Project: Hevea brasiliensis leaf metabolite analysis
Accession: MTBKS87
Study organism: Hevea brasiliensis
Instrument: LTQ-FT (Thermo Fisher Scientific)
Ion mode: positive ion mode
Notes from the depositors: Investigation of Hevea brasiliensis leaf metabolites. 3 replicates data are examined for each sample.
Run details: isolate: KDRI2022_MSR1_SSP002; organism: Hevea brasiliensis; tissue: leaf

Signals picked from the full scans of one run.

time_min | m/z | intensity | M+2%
35.01 | 405.710 | 4.0e3 | -
35.05 | 596.234 | 1.1e4 | -
35.05 | 811.904 | 8.0e3 | -
35.08 | 608.268 | 5.4e3 | -
35.08 | 541.278 | 5.1e3 | -
35.12 | 794.324 | 2.2e4 | -
35.12 | 799.280 | 1.9e4 | -
35.15 | 625.226 | 1.2e4 | -
35.15 | 491.336 | 8.1e3 | -
35.15 | 266.233 | 7.4e3 | -
35.15 | 509.165 | 5.8e3 | -
35.19 | 423.131 | 1.9e4 | -
35.19 | 891.261 | 1.8e4 | -
35.19 | 307.994 | 1.7e4 | -
35.19 | 627.217 | 1.6e4 | -
35.19 | 381.036 | 1.2e4 | -
35.19 | 417.155 | 1.2e4 | -
35.19 | 470.357 | 1.2e4 | -
35.19 | 304.634 | 9.4e3 | -
35.19 | 305.136 | 7.2e3 | -
35.19 | 419.170 | 6.3e3 | -
35.19 | 298.189 | 4.4e3 | -
35.23 | 764.299 | 5.3e3 | -
35.26 | 769.253 | 5.2e3 | -
35.26 | 764.275 | 4.4e3 | -
35.26 | 769.229 | 3.6e3 | -
35.34 | 235.183 | 1.5e4 | -
35.34 | 799.238 | 8.0e3 | -
35.34 | 794.283 | 6.7e3 | -
35.34 | 405.457 | 5.4e3 | -
35.34 | 381.026 | 2.8e3 | -
35.38 | 311.995 | 1.8e4 | -
35.38 | 309.991 | 1.1e4 | -
35.38 | 794.310 | 1.0e4 | -
35.38 | 309.004 | 8.2e3 | -
35.38 | 380.042 | 3.0e3 | -
35.41 | 799.264 | 6.9e3 | -
35.41 | 208.039 | 6.4e3 | -
35.41 | 818.413 | 4.3e3 | -
35.45 | 380.022 | 1.8e4 | -
35.45 | 304.641 | 1.5e4 | -
35.45 | 236.181 | 8.1e3 | -
35.45 | 311.001 | 6.3e3 | -
35.45 | 608.275 | 5.2e3 | -
35.45 | 625.266 | 3.7e3 | -
35.45 | 405.214 | 3.3e3 | -
35.45 | 376.047 | 3.2e3 | -
35.45 | 208.036 | 3.0e3 | -
35.45 | 540.928 | 2.7e3 | -
35.49 | 1055.375 | 1.5e4 | -
35.49 | 541.281 | 8.6e3 | -
35.49 | 822.395 | 3.6e3 | -
35.49 | 851.294 | 3.1e3 | -
35.56 | 769.255 | 9.0e3 | -
35.56 | 570.325 | 7.3e3 | -
35.56 | 764.276 | 6.2e3 | -
35.59 | 995.354 | 1.8e4 | -
35.59 | 311.995 | 1.6e4 | -
35.59 | 436.291 | 1.4e4 | -
35.59 | 769.228 | 5.0e3 | -
35.59 | 376.022 | 3.1e3 | -
35.59 | 377.047 | 3.0e3 | -
35.59 | 810.338 | 2.7e3 | -
35.63 | 304.641 | 1.3e4 | -
35.63 | 1020.409 | 8.8e3 | -
35.63 | 521.168 | 5.0e3 | -
35.66 | 1025.364 | 1.2e4 | -
35.66 | 249.206 | 1.1e4 | -
35.66 | 382.029 | 9.1e3 | -
35.66 | 405.206 | 8.9e3 | -
35.66 | 405.196 | 8.2e3 | -
35.66 | 305.136 | 7.7e3 | -
35.66 | 405.459 | 6.3e3 | -
35.66 | 881.321 | 4.3e3 | -
35.66 | 541.616 | 4.0e3 | -
35.66 | 811.443 | 3.8e3 | -
35.66 | 1118.639 | 3.4e3 | -
35.66 | 625.249 | 3.3e3 | -
35.66 | 405.465 | 3.2e3 | -
35.69 | 553.931 | 5.6e3 | -
35.69 | 607.240 | 3.3e3 | -
35.73 | 570.827 | 5.7e3 | -
35.73 | 631.262 | 2.9e3 | -
35.76 | 851.311 | 1.2e4 | -
35.76 | 470.357 | 9.9e3 | -
35.76 | 405.208 | 7.2e3 | -
35.76 | 405.447 | 6.9e3 | -
35.76 | 305.142 | 6.5e3 | -
35.76 | 311.001 | 6.0e3 | -
35.76 | 229.141 | 4.3e3 | -
35.80 | 995.354 | 9.9e3 | -
35.80 | 506.162 | 4.2e3 | -
35.80 | 579.271 | 3.8e3 | -
35.87 | 235.183 | 1.4e4 | -
35.87 | 309.004 | 6.8e3 | -
35.87 | 812.409 | 4.9e3 | -
35.97 | 470.357 | 7.5e3 | -
35.97 | 309.004 | 7.2e3 | -
35.97 | 266.233 | 5.4e3 | -
35.97 | 1101.616 | 4.0e3 | -
